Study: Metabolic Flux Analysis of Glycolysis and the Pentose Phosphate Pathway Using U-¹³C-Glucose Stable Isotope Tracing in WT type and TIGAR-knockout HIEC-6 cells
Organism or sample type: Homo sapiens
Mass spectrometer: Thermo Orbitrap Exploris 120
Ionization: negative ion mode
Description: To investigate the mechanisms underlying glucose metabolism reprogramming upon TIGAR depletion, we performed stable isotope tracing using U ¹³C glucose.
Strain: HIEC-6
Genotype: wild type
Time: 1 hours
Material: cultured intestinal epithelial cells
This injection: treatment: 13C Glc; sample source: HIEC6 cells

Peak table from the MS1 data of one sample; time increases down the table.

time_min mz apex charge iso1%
3.58 187.8848 5.0e5 - -
3.58 116.0717 3.5e5 - -
3.58 213.9263 2.9e5 - -
3.58 356.7412 2.3e5 - -
3.58 189.8818 2.1e5 - -
3.58 454.7183 1.8e5 - -
3.58 358.7385 1.7e5 - -
3.58 113.0244 1.6e6 - -
3.58 101.0244 1.0e6 - -
3.58 74.0239 1.0e6 - -
3.58 85.0295 1.0e6 - -
3.58 118.0412 7.4e5 - -
3.58 112.9856 4.2e5 - -
3.58 295.1511 3.9e5 - -
3.58 282.8088 3.6e5 - -
3.58 123.0484 3.5e5 - -
3.58 280.8115 3.1e5 - -
3.58 380.7858 2.8e5 - -
3.58 181.0718 2.7e5 - -
3.58 378.7885 2.2e5 - -
3.58 95.0138 2.2e5 - -
3.58 187.0919 2.1e5 - -
3.58 478.7628 2.1e5 - -
3.58 552.6955 1.6e5 - -
3.59 336.9710 8.2e5 - -
3.59 304.8560 6.4e5 1 6
3.59 238.9939 5.0e5 - -
3.59 532.9249 2.7e5 - -
3.59 502.8075 2.7e5 - -
3.59 576.7398 2.6e5 - -
3.59 674.7170 2.1e5 - -
3.59 574.7425 1.7e5 - -
3.59 402.8329 4.7e5 - -
3.59 404.8303 4.2e5 - -
3.59 600.7844 2.9e5 - -
3.59 500.8101 2.7e5 - -
3.59 696.7639 2.7e5 1 16
3.59 772.6938 2.4e5 - -
3.59 309.9063 1.9e5 - -
3.59 255.9713 1.7e5 - -
3.60 201.0255 5.7e5 - -
3.60 598.7870 3.2e5 - -
3.60 796.7387 2.7e5 1 12
3.60 407.8831 1.9e5 1 30
3.60 892.7181 1.9e5 - -
3.60 505.8601 1.8e5 - -
3.60 426.8774 1.1e6 1 10
3.60 524.8544 6.6e5 1 12
3.60 256.9660 4.3e5 - -
3.60 794.7412 2.3e5 - -
3.60 312.9266 1.7e5 - -
3.61 548.8990 1.2e6 1 14
3.61 646.8759 1.0e6 1 16
3.61 622.8314 6.2e5 1 15
3.61 230.9234 5.5e5 - -
3.61 744.8529 5.0e5 1 17
3.61 720.8085 4.4e5 1 23
3.61 191.9838 4.3e5 - -
3.61 818.7855 3.8e5 1 13
3.61 528.9069 2.6e5 - -
3.61 232.9206 2.3e5 - -
3.61 894.7158 2.0e5 1 17
3.61 431.9275 7.7e5 - -
3.61 333.9507 7.1e5 1 8
3.61 529.9046 5.7e5 1 22
3.61 146.0459 2.6e5 - -
3.61 842.8297 2.2e5 1 28
3.61 430.9298 1.9e5 - -
3.61 916.7626 1.7e5 1 21
3.61 110.8991 6.1e5 - -
3.61 434.9479 5.1e5 1 13
3.61 332.9529 3.5e5 1 12
3.62 179.0561 4.8e5 - -
3.62 116.0717 2.3e5 - -
3.62 630.9019 2.3e5 - -
3.63 101.0244 6.0e5 - -
3.63 74.0247 2.6e5 - -
3.65 92.0345 1.6e6 - -
3.65 71.0139 1.6e6 1 5
3.65 85.0295 9.2e5 - -
3.65 118.0412 6.6e5 - -
3.65 119.0350 6.6e5 - -
3.65 134.8947 6.2e5 - -
3.65 163.8403 2.0e5 - -
3.65 162.8424 1.7e5 - -
3.65 179.0561 1.2e6 1 8
3.65 101.0244 8.2e5 1 6
3.65 131.0350 2.0e5 - -
3.66 75.0088 4.8e5 - -
3.66 143.0350 2.9e5 - -
3.66 263.0592 2.1e5 - -
3.66 221.0529 9.2e5 - -
3.66 158.9391 7.6e5 - -
3.66 367.1053 5.0e5 1 15
3.66 373.1254 3.7e5 - -
3.66 307.0842 3.2e5 1 12
3.66 223.0500 3.0e5 - -
3.66 87.0087 2.7e5 - -
3.66 185.0762 4.7e5 - -
3.66 165.8374 2.4e5 - -
3.66 88.0403 1.8e5 - -
3.67 244.0939 1.5e6 1 12
3.67 173.0567 3.8e5 - -
3.67 116.0717 3.0e5 - -
3.67 283.2643 3.5e5 - -
3.68 258.1095 2.9e5 - -
3.70 132.9464 1.2e6 - -
3.70 336.9710 6.9e5 - -
3.70 588.8340 3.3e5 1 14
3.70 630.9019 2.4e5 1 17
3.70 532.9249 2.3e5 - -
3.70 662.7667 1.9e5 - -
3.70 762.7413 1.6e5 - -
3.70 254.9679 1.7e6 1 5
3.70 646.8759 7.1e5 1 16
3.70 434.9479 4.8e5 1 12
3.70 238.9939 4.5e5 - -
3.70 744.8530 3.3e5 - -
3.70 784.7881 3.1e5 1 21
3.70 88.0404 1.8e5 - -
3.70 720.8084 1.7e5 - -
3.70 526.8519 1.6e5 - -
3.70 548.8990 7.7e5 1 14
3.70 89.0429 4.1e5 - -
3.71 71.0139 1.7e6 - -
3.71 85.0295 1.0e6 - -
3.71 74.0239 9.2e5 - -
3.71 123.0484 2.9e5 - -
3.71 842.8297 1.8e5 1 29
3.71 746.8511 1.7e5 - -
3.71 179.0561 9.6e5 - -
3.71 686.8110 4.1e5 - -
3.71 173.0568 4.0e5 - -
3.71 105.0378 3.7e5 - -
3.71 112.9225 3.5e5 - -
3.71 688.8090 2.2e5 1 15
3.71 786.7863 2.1e5 - -
3.71 882.7649 2.0e5 - -
3.71 167.0657 1.9e5 - -
3.72 113.0244 1.6e6 1 5
3.72 101.0244 7.7e5 - -
3.72 161.0455 4.2e5 - -
3.72 95.0138 1.8e5 - -
3.72 99.0088 1.7e5 - -
3.74 216.0990 2.5e5 - -
3.74 273.1205 2.1e5 - -
3.74 253.1445 1.7e5 - -
3.74 236.9713 1.6e6 - -
3.74 221.0307 4.1e5 1 6
3.74 119.0170 3.5e5 - -
3.74 208.1190 3.3e5 - -
3.74 190.9860 2.8e5 - -
3.75 158.9391 1.1e6 - -
3.75 223.0283 5.6e5 - -
3.75 134.0472 2.1e5 - -
3.75 100.9461 1.9e5 - -
3.76 98.9491 5.5e5 - -
3.76 85.0043 4.7e5 - -
3.76 83.0251 1.8e5 - -
3.76 136.8917 1.7e5 - -
3.77 212.0234 6.2e5 1 8
3.77 148.0074 6.2e5 1 5
3.77 70.9835 2.5e5 - -
3.77 158.9391 1.7e6 - -
3.77 159.9392 2.8e5 - -
3.77 86.0070 2.2e5 - -
3.78 194.9058 1.2e6 - -
3.78 236.9528 2.1e5 - -
3.79 98.9491 5.3e5 - -
3.79 117.9287 3.4e5 - -
3.79 116.9725 5.4e5 - -
3.81 194.9058 1.7e6 - -
3.81 136.8917 1.3e6 - -
3.81 163.8403 6.7e5 - -
3.83 94.9251 2.9e5 - -
3.83 195.9058 2.8e5 1 13
3.83 116.9725 6.5e5 - -
3.83 217.0030 6.2e5 - -
3.84 92.9280 4.3e5 - -
3.84 118.9695 2.1e5 - -
3.84 210.9313 3.3e5 - -
3.84 167.8344 3.2e5 - -
3.84 189.8818 1.8e5 - -
3.84 187.8848 2.8e5 - -
3.84 164.8396 2.6e5 - -
3.84 137.8919 2.4e5 - -
3.85 211.9292 6.1e5 - -
3.85 163.8403 1.7e6 - -
3.85 165.8373 1.6e6 - -
3.85 135.8948 1.1e6 - -
3.85 92.9280 3.7e5 - -
3.85 162.8425 3.3e5 - -
3.85 238.9688 2.7e5 - -
3.86 194.9058 1.7e6 - -
3.86 159.9392 2.9e5 - -
3.86 190.9860 3.0e5 - -
3.86 114.9341 1.9e5 - -
3.87 295.0501 1.3e6 1 9
3.87 311.0240 8.1e5 1 7
3.87 170.8332 7.2e5 - -
3.87 168.8362 5.6e5 - -
3.87 160.9355 5.2e5 - -
3.87 172.8300 4.4e5 1 9
3.87 169.8314 1.9e5 - -
3.87 135.8947 1.3e6 - -
3.87 322.0691 1.2e6 1 7
3.87 338.0430 3.4e5 - -
3.87 436.0331 1.9e5 - -
3.88 255.2330 7.4e5 - -
3.88 144.8664 4.2e5 - -
3.88 190.8592 3.3e5 - -
3.88 364.9645 2.8e5 - -
3.88 146.8634 2.3e5 - -
3.88 192.8562 2.1e5 - -
3.88 451.0092 1.7e5 - -
3.88 571.1045 1.6e5 - -
3.88 331.9826 1.3e6 1 9
3.88 335.0685 1.2e6 - -
3.88 567.0867 3.5e5 - -
3.88 209.1547 3.5e5 - -
3.88 320.0979 3.2e5 - -
3.88 235.9788 3.1e5 - -
3.88 595.1488 2.2e5 - -
3.89 514.1497 1.7e6 - -
3.89 789.2004 7.4e5 - -
3.89 217.8539 2.0e5 - -
3.89 650.0432 1.7e5 - -
3.89 775.2238 2.2e5 - -
3.89 272.0541 9.8e5 - -
3.89 775.2013 2.3e5 - -
3.90 335.0223 8.6e5 - -
3.90 281.0983 3.1e5 - -
3.90 572.0767 3.0e5 - -
3.90 132.0302 2.4e5 - -
3.90 515.1420 1.4e6 1 31
3.90 354.0300 1.1e6 - -
3.90 236.8438 4.8e5 - -
3.90 130.0874 4.4e5 - -
3.90 92.0345 4.1e5 - -
3.90 774.2292 3.9e5 - -
3.90 499.1777 3.8e5 - -
3.90 99.9258 3.7e5 - -
3.90 300.9435 3.2e5 - -
3.90 237.3063 3.0e5 - -
3.90 370.9229 2.9e5 - -
3.90 341.9687 2.7e5 - -
3.90 136.0072 2.4e5 - -
3.91 532.1075 8.9e5 - -
3.91 156.9446 3.8e5 - -
3.91 494.1925 3.7e5 - -
3.91 735.2722 3.1e5 - -
3.91 240.0844 3.0e5 - -
3.91 411.1553 2.4e5 - -
3.91 237.3389 5.8e5 - -
3.91 511.2189 5.7e5 - -
3.91 236.8463 5.1e5 - -
3.91 355.0275 4.7e5 - -
3.91 607.0526 4.3e5 - -
3.91 168.9893 4.1e5 - -
3.91 531.1097 3.6e5 - -
3.91 500.1710 3.0e5 - -
3.91 120.0316 2.7e5 - -
3.91 790.2036 2.2e5 - -
3.92 338.0165 1.3e6 1 34
3.92 757.2528 6.5e5 - -
3.92 1011.3242 3.0e5 - -
3.92 353.0321 1.2e6 - -
3.92 112.9225 3.2e5 - -
3.92 112.9856 2.8e5 - -
3.93 173.0568 1.0e6 - -
3.93 85.5790 4.5e5 - -
3.93 384.9715 3.9e5 - -
3.93 85.4681 2.6e5 - -
3.93 235.0755 1.9e5 - -
3.93 774.2044 3.8e5 - -
3.93 567.0865 3.6e5 - -
3.93 330.9892 3.4e5 - -
3.93 209.0770 1.9e5 - -
3.93 197.1547 1.7e5 - -
3.94 773.2263 7.5e5 - -
3.94 392.9818 3.4e5 - -
3.94 1033.3066 2.3e5 - -
3.94 650.0436 2.0e5 - -
3.94 775.2242 1.6e5 - -
3.94 89.0244 8.9e5 - -
3.94 132.9002 8.1e5 - -
3.94 114.9493 6.1e5 - -
3.94 108.0294 3.5e5 - -
3.94 620.2340 3.5e5 - -
3.94 364.9643 3.0e5 - -
3.94 134.0472 2.3e5 - -
3.94 595.1488 2.0e5 - -
3.94 98.0247 2.0e5 - -
3.94 368.9566 1.9e5 - -
3.94 641.0904 1.8e5 - -
3.94 411.9098 1.7e5 - -
3.94 452.0069 1.7e5 - -
3.94 293.1758 1.6e5 - -
3.94 135.8948 1.4e6 - -
3.94 144.8663 6.1e5 - -
3.95 194.9058 9.0e5 - -
3.95 216.8537 7.3e5 - -
3.95 137.8918 4.5e5 - -
3.95 313.0211 2.3e5 - -
3.95 217.8538 1.9e5 - -
3.95 328.9879 1.8e5 - -
3.95 156.9909 1.7e5 - -
3.95 190.8592 5.0e5 - -
3.95 146.8634 4.3e5 - -
3.95 172.8301 4.0e5 1 15
3.95 192.8563 3.3e5 - -
3.95 338.0430 1.9e5 - -
3.95 176.9603 1.6e5 - -
3.96 128.0354 1.7e6 - -
3.96 295.0500 1.5e6 1 8
3.96 322.0690 1.3e6 1 10
3.96 170.8332 8.0e5 - -
3.96 117.9287 6.1e5 - -
3.96 190.9860 4.2e5 - -
3.96 114.9341 2.9e5 - -
3.96 172.8321 1.8e5 - -
3.96 191.9838 8.3e5 - -
3.96 162.8425 2.2e5 - -
3.96 210.9313 2.1e5 - -
3.96 114.0561 1.7e5 - -
3.97 201.0255 9.0e5 - -
3.97 160.9361 4.7e5 - -
3.97 92.9280 3.8e5 - -
3.97 164.8396 2.5e5 - -
3.97 187.8848 2.2e5 - -
3.97 189.8817 1.8e5 - -
3.97 174.8292 1.8e5 - -
3.97 195.9058 5.2e5 - -
3.97 236.9529 2.8e5 - -
3.97 304.9790 2.0e5 - -
3.97 192.9114 1.7e5 - -
3.97 176.8953 1.6e5 - -
3.98 160.9355 1.4e6 - -
3.98 117.9287 1.1e6 - -
3.98 159.9392 6.3e5 - -
3.98 98.9490 3.6e5 - -
3.98 142.9249 3.5e5 - -
3.98 94.9250 2.9e5 - -
3.98 272.8832 1.7e5 - -
3.98 119.0170 3.6e5 - -
3.98 85.0043 3.2e5 - -
3.98 238.9688 2.3e5 - -
3.98 83.0251 2.2e5 - -
3.98 130.0510 1.9e5 - -
3.98 483.1007 9.2e5 - -
3.98 565.1037 8.3e5 - -
3.98 401.0974 4.4e5 - -
3.98 457.9382 2.1e5 1 19
3.99 563.9859 1.5e6 - -
3.99 649.0095 1.1e6 - -
3.99 567.0062 1.0e6 - -
3.99 731.0124 9.3e5 - -
3.99 562.9879 7.6e5 - -
3.99 316.9789 7.4e5 - -
3.99 647.1069 7.4e5 - -
3.99 645.9893 7.1e5 - -
3.99 410.9871 5.5e5 - -
3.99 727.9923 5.4e5 - -
3.99 485.0033 4.4e5 - -
3.99 283.0285 3.7e5 - -
3.99 387.0069 1.3e6 - -
3.99 644.9915 9.1e5 - -
4.00 528.9845 1.8e6 - -
4.00 446.9817 1.7e6 - -
4.00 305.0108 1.6e6 - -
4.00 373.0105 1.5e6 - -
4.00 127.0013 1.2e6 - -
4.00 398.9819 8.4e5 - -
4.00 482.9799 7.3e5 - -
4.00 224.0268 6.4e5 - -
4.00 447.0349 6.4e5 - -
4.00 726.9945 5.0e5 - -
4.00 937.0029 1.2e6 - -
4.00 1019.0053 9.1e5 - -
4.00 774.9945 8.4e5 - -
4.00 856.9969 7.8e5 - -
4.00 76.2560 6.1e5 - -
4.01 291.0074 1.4e6 - -
4.01 1032.0282 8.1e5 - -
4.01 607.0563 7.9e5 - -
4.01 96.7570 6.9e5 - -
4.01 158.2595 4.5e5 - -
4.01 537.0168 1.5e6 - -
4.01 619.0194 1.1e6 - -
4.01 455.0136 1.1e6 - -
4.01 990.0267 8.8e5 - -
4.02 714.9969 1.5e6 - -
4.02 609.9940 1.0e6 - -
4.02 1045.0543 6.0e5 - -
4.02 633.0082 1.3e6 - -
4.02 305.0388 7.1e5 - -
4.02 178.7608 5.0e5 - -
4.03 124.0016 8.3e5 - -
4.03 76.2560 7.5e5 - -
4.03 879.5462 1.1e6 - -
